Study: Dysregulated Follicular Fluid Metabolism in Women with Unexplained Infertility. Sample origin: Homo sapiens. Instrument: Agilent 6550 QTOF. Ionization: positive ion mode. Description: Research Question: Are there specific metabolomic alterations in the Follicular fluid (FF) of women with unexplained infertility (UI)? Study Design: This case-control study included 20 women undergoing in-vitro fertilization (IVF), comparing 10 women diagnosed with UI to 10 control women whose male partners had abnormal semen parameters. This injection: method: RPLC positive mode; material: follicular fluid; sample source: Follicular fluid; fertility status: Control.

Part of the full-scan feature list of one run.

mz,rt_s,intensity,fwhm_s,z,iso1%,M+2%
236.1455,1180,6.7e2,69,-,-,-
114.0531,1180,4.8e2,27,-,-,-
194.8386,1180,3.8e2,11,-,-,-
188.0889,1180,3.2e2,14,-,-,-
231.0251,1180,3.1e2,19,-,-,-
542.5887,1180,2.8e2,13,-,-,-
128.0699,1181,7.2e2,19,-,-,-
227.0744,1181,6.7e2,129,-,-,-
190.1222,1181,5.2e2,126,-,-,-
219.0222,1181,4.7e2,70,-,-,-
275.9761,1181,4.2e2,44,-,-,-
238.9894,1181,3.8e2,24,-,-,-
105.0422,1181,3.5e2,18,-,-,-
198.0522,1181,2.7e2,19,-,-,-
129.0533,1182,8.8e2,105,-,-,-
134.0589,1182,5.8e2,38,-,-,-
136.0378,1182,5.5e2,39,-,-,-
119.9870,1182,4.4e2,22,-,-,-
190.0468,1182,4.0e2,24,-,-,-
100.0498,1182,3.9e2,36,-,-,-
253.2134,1182,2.6e2,12,-,-,-
143.0388,1184,1.4e3,163,-,-,-
164.0432,1184,5.7e2,21,-,-,-
169.1205,1184,3.6e2,18,-,-,-
146.9773,1184,2.9e2,21,-,-,-
147.0493,1187,1.2e3,14,-,-,-
157.9713,1187,6.2e2,88,-,-,-
140.9864,1187,4.4e2,45,-,-,-
117.0694,1187,4.4e2,21,-,-,-
285.0548,1187,3.7e2,11,-,-,-
143.9567,1187,3.5e2,21,-,-,-
100.9549,1187,3.1e2,13,-,-,-
242.8697,1187,2.8e2,9,-,-,-
165.0517,1190,7.5e2,64,-,-,-
102.9462,1190,6.2e2,71,-,-,-
125.0391,1190,3.8e2,16,-,-,-
293.2404,1190,3.1e2,23,-,-,-
154.0457,1192,1.0e3,108,-,-,-
165.0166,1192,5.0e2,53,-,-,-
111.9669,1192,4.7e2,25,-,-,-
297.9957,1192,3.9e2,21,-,-,-
191.1030,1192,3.2e2,47,-,-,-
112.9674,1193,1.3e3,27,-,-,-
155.1044,1193,5.2e2,82,-,-,-
236.0650,1193,5.1e2,24,-,-,-
183.0982,1193,4.5e2,9,-,-,-
101.0783,1193,3.7e2,11,-,-,-
318.0067,1193,3.2e2,17,-,-,-
250.0552,1193,3.0e2,29,-,-,-
538.5692,1193,2.5e2,11,-,-,-
171.0575,1196,6.1e2,36,-,-,-
174.0720,1196,5.6e2,32,-,-,-
281.0894,1196,5.4e2,62,-,-,-
207.1343,1196,4.0e2,22,-,-,-
923.0019,1196,2.3e2,30,-,-,-
208.9812,1198,5.7e2,41,-,-,-
150.0532,1198,5.5e2,41,-,-,-
159.0610,1198,5.0e2,22,-,-,-
103.0524,1198,4.2e2,35,-,-,-
242.9194,1198,3.3e2,33,-,-,-
138.9614,1201,4.7e2,55,-,-,-
135.0105,1201,3.5e2,20,-,-,-
148.0386,1203,9.2e2,36,-,-,-
206.0982,1203,6.2e2,34,-,-,-
181.1200,1203,5.3e2,162,-,-,-
140.9601,1203,3.0e2,20,-,-,-
165.0502,1204,7.2e2,40,-,-,-
165.0619,1204,5.4e2,25,-,-,-
133.0144,1204,4.2e2,8,-,-,-
122.0240,1204,3.9e2,45,-,-,-
183.9109,1204,3.4e2,14,-,-,-
250.9818,1205,6.4e2,31,-,-,-
215.0847,1205,6.3e2,6,-,-,-
252.1055,1205,4.7e2,43,-,-,-
211.0858,1205,4.4e2,62,-,-,-
178.1046,1205,4.1e2,59,-,-,-
253.2137,1205,3.4e2,13,-,-,-
115.9569,1205,2.9e2,37,-,-,-
128.0567,1207,9.3e2,58,-,-,-
126.0580,1207,4.4e2,11,-,-,-
478.6118,1207,3.6e2,75,-,-,-
201.0994,1209,4.9e2,31,-,-,-
160.0011,1209,4.5e2,13,-,-,-
252.7977,1209,4.3e2,51,-,-,-
236.0705,1209,3.9e2,16,-,-,-
107.0238,1209,3.8e2,14,-,-,-
205.0417,1209,3.7e2,12,-,-,-
216.0234,1209,3.1e2,38,-,-,-
100.0794,1213,5.6e3,243,-,-,-
313.2692,1213,4.8e2,28,-,-,-
219.0245,1213,3.8e2,29,-,-,-
370.3495,1213,3.2e2,19,-,-,-
102.9684,1213,3.2e2,48,-,-,-
225.1078,1213,3.0e2,24,-,-,-
148.0425,1214,6.1e2,8,-,-,-
131.0483,1214,5.2e2,35,-,-,-
106.0636,1214,4.5e2,30,-,-,-
114.9464,1214,4.2e2,21,-,-,-
105.0425,1214,3.5e2,17,-,-,-
255.2283,1214,3.4e2,48,-,-,-
